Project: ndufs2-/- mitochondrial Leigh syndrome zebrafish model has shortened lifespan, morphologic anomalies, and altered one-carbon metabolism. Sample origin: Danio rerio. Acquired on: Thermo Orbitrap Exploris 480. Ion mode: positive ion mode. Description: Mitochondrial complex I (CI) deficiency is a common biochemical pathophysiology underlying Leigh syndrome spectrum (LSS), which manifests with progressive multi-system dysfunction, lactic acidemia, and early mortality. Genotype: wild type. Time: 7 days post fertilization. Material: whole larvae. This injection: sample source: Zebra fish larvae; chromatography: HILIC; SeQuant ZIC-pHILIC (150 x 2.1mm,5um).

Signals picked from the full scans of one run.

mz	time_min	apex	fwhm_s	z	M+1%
123.079	0.16	2.2e6	7	-	-
212.096	0.62	8.4e6	4	-	-
122.081	0.62	4.0e6	6	-	-
114.066	0.62	2.8e6	6	-	-
130.159	0.65	2.7e6	7	-	-
118.086	0.65	2.3e6	7	-	-
112.112	0.65	2.2e6	7	-	-
170.129	0.65	1.9e6	7	-	-
171.149	0.65	1.8e6	7	-	-
212.096	0.70	9.0e6	6	1	0
212.096	0.74	9.5e6	9	1	0
210.134	0.74	2.0e6	17	1	8
122.081	0.77	4.4e6	16	1	5
114.066	0.77	3.1e6	69	-	-
130.159	0.77	2.7e6	147	1	10
637.306	0.82	3.9e7	7	1	37
654.333	0.82	2.1e7	7	1	37
695.359	0.82	9.1e6	7	1	37
577.520	0.82	2.8e6	6	1	32
660.578	0.84	3.8e6	6	1	42
625.541	0.84	3.2e6	7	1	45
313.274	0.84	2.9e6	6	-	-
415.212	0.86	5.9e7	7	1	26
432.239	0.86	2.0e7	7	1	25
473.265	0.86	1.8e7	9	1	25
878.571	0.86	1.5e7	11	1	57
453.168	0.86	1.0e7	7	1	30
437.194	0.86	4.9e6	6	1	28
387.194	0.86	3.0e6	7	-	-
836.524	0.86	2.9e6	11	1	60
281.139	0.86	2.7e6	7	-	-
355.285	0.86	2.2e6	9	1	23
387.311	0.86	1.6e6	7	-	-
806.571	0.89	9.0e7	6	-	-
760.586	0.89	7.8e7	6	-	-
792.591	0.89	7.2e6	6	-	-
783.574	0.89	7.0e6	6	-	-
852.555	0.89	5.9e6	14	1	63
854.571	0.89	4.7e6	14	1	46
786.602	0.89	4.0e6	6	-	-
400.379	0.89	2.2e6	11	1	28
732.555	0.91	8.8e6	6	-	-
89.619	0.91	3.5e6	7	-	-
372.348	0.91	1.6e6	11	1	20
84.510	0.93	3.9e6	7	-	-
806.570	0.96	1.5e8	9	1	51
780.555	0.96	3.5e7	13	1	45
792.591	0.96	1.4e7	10	-	-
832.586	0.96	1.4e7	14	1	45
792.555	0.96	1.2e7	21	1	54
820.586	0.96	6.0e6	13	1	50
790.575	0.96	4.4e6	13	1	44
804.555	0.96	3.1e6	14	1	48
830.571	0.96	3.0e6	13	1	54
89.731	0.96	2.9e6	13	-	-
864.624	0.96	2.4e6	11	1	49
828.554	0.96	2.4e6	11	1	57
768.591	0.96	2.3e6	21	-	-
809.580	0.96	2.3e6	16	-	-
764.560	0.96	2.0e6	13	1	53
810.592	0.96	1.9e6	13	-	-
796.586	0.96	1.7e6	16	-	-
900.613	0.96	1.7e6	14	1	61
837.622	0.96	1.6e6	20	-	-
778.539	0.96	1.6e6	16	-	-
834.602	0.98	3.8e7	14	1	56
758.570	0.98	2.8e7	19	1	43
782.570	0.98	2.5e7	13	1	55
764.523	0.98	8.9e6	21	1	48
748.529	0.98	5.2e6	24	1	62
766.575	0.98	4.3e6	13	1	53
776.560	0.98	1.8e6	17	1	51
756.554	0.98	1.7e6	16	1	46
750.544	0.98	1.6e6	19	1	48
84.621	1.01	4.9e6	7	-	-
760.586	1.03	2.8e8	21	1	45
734.570	1.03	2.8e7	24	1	43
788.617	1.03	2.4e7	14	-	-
786.602	1.03	1.4e7	17	1	46
746.570	1.03	1.3e7	20	1	46
84.510	1.03	1.1e7	7	-	-
733.558	1.03	9.5e6	20	1	18
774.602	1.03	8.0e6	24	1	45
706.539	1.03	7.5e6	20	1	38
793.595	1.03	7.2e6	19	1	28
720.555	1.03	5.2e6	21	1	45
818.639	1.03	3.9e6	24	-	-
744.555	1.03	2.9e6	19	1	48
744.591	1.03	2.5e6	23	1	46
84.510	1.03	2.5e6	6	-	-
772.586	1.03	2.2e6	20	1	49
718.575	1.03	2.2e6	21	1	35
798.542	1.03	2.0e6	21	1	54
718.539	1.03	2.0e6	21	1	52
768.555	1.03	1.9e6	21	-	-
862.633	1.03	1.7e6	19	1	43
564.360	1.12	2.3e6	19	-	-
84.510	1.15	7.1e6	7	-	-
112.112	1.15	2.8e6	57	-	-
819.643	1.15	1.8e6	23	1	31
703.576	1.17	3.5e7	9	1	43
788.618	1.20	2.6e7	11	1	47
84.510	1.20	7.9e6	19	-	-
836.545	1.20	6.6e6	21	1	47
476.307	1.20	5.7e6	16	1	22
741.592	1.20	5.3e6	21	1	44
708.497	1.20	4.3e6	19	1	49
520.334	1.20	3.5e6	17	1	27
746.607	1.20	2.0e6	24	-	-
713.560	1.20	1.7e6	17	1	42
534.347	1.20	1.7e6	17	1	29
497.344	1.27	2.3e7	6	-	-
432.281	1.27	6.7e6	16	1	22
705.592	1.27	2.0e6	21	-	-
388.255	1.29	9.1e6	13	1	16
721.586	1.29	3.3e6	20	1	41
253.165	1.29	2.0e6	11	-	-
371.228	1.29	1.7e6	13	-	-
344.229	1.32	9.5e6	11	1	14
552.403	1.32	5.1e6	24	-	-
327.202	1.32	3.3e6	11	1	17
184.074	1.32	3.3e6	43	-	-
590.383	1.32	3.2e6	24	1	32
428.374	1.32	2.2e6	21	-	-
203.139	1.32	2.2e6	11	-	-
300.202	1.34	7.4e6	10	1	14
283.176	1.34	5.6e6	10	1	13
1019.706	1.34	3.0e6	11	-	-
570.356	1.34	1.5e6	26	-	-
192.160	1.36	1.7e7	4	-	-
524.372	1.41	1.0e8	24	1	28
522.356	1.41	1.8e7	24	1	26
568.341	1.41	1.8e7	27	1	35
510.356	1.41	1.5e7	23	1	27
239.149	1.41	1.5e7	10	1	9
991.674	1.41	5.4e6	11	1	50
256.176	1.41	5.1e6	10	1	12
520.341	1.41	4.8e6	23	1	29
189.124	1.41	4.8e6	10	-	-
400.343	1.41	4.1e6	26	1	38
518.323	1.41	2.5e6	21	1	26
494.362	1.41	2.1e6	17	1	27
233.150	1.41	2.1e6	11	-	-
550.388	1.41	1.9e6	27	1	39
538.388	1.41	1.9e6	27	1	31
496.328	1.41	1.8e6	11	1	33
553.407	1.41	1.6e6	21	-	-
497.344	1.43	9.6e7	17	-	-
438.299	1.43	1.7e7	7	-	-
466.330	1.43	9.7e6	20	1	25
114.092	1.43	3.3e6	10	-	-
480.346	1.43	3.1e6	22	-	-
508.341	1.43	2.9e6	20	-	-
542.325	1.43	2.7e6	22	1	23
496.350	1.43	2.0e6	16	1	35
978.662	1.43	2.0e6	17	-	-
528.309	1.43	1.9e6	20	-	-
195.123	1.46	1.1e7	7	1	8
181.026	1.48	5.7e6	7	-	-
198.053	1.48	1.8e6	9	-	-
192.160	1.51	2.1e8	7	1	10
526.294	1.51	1.4e7	21	1	27
156.139	1.51	1.6e6	13	-	-
417.337	1.55	3.5e7	20	1	28
550.342	1.55	3.1e7	20	1	28
344.255	1.55	1.2e7	11	1	18
174.149	1.55	1.2e7	14	1	13
470.385	1.55	1.0e7	20	1	28
399.327	1.55	1.0e7	20	1	30
1082.650	1.55	3.3e6	14	1	58
585.362	1.55	1.9e6	16	1	26
192.160	1.58	1.8e8	7	-	-
1014.633	1.58	3.1e6	17	1	68
656.399	1.58	2.4e6	16	1	32
1028.649	1.58	2.2e6	16	1	55
496.341	1.60	4.2e8	20	-	-
482.325	1.60	1.1e8	20	1	25
438.299	1.60	3.4e7	13	1	22
498.348	1.60	1.2e7	20	-	-
468.309	1.60	7.9e6	14	1	23
480.309	1.60	7.5e6	19	1	23
935.612	1.60	5.0e6	9	1	55
464.315	1.60	4.7e6	20	1	27
494.325	1.60	4.0e6	17	1	28
279.171	1.60	3.3e6	6	-	-
977.659	1.60	3.2e6	19	-	-
436.283	1.60	3.0e6	10	1	21
986.602	1.60	3.0e6	11	1	41
963.643	1.60	2.7e6	17	1	63
949.627	1.60	2.3e6	7	1	48
478.294	1.60	2.2e6	14	1	29
907.580	1.60	2.2e6	7	1	35
343.296	1.60	2.1e6	13	1	21
478.330	1.60	2.0e6	9	-	-
452.315	1.60	1.9e6	20	-	-
151.097	1.60	1.7e6	6	-	-
919.617	1.60	1.7e6	11	1	40
440.314	1.60	1.7e6	12	1	26
588.367	1.60	1.6e6	7	-	-
454.294	1.63	8.2e7	13	1	22
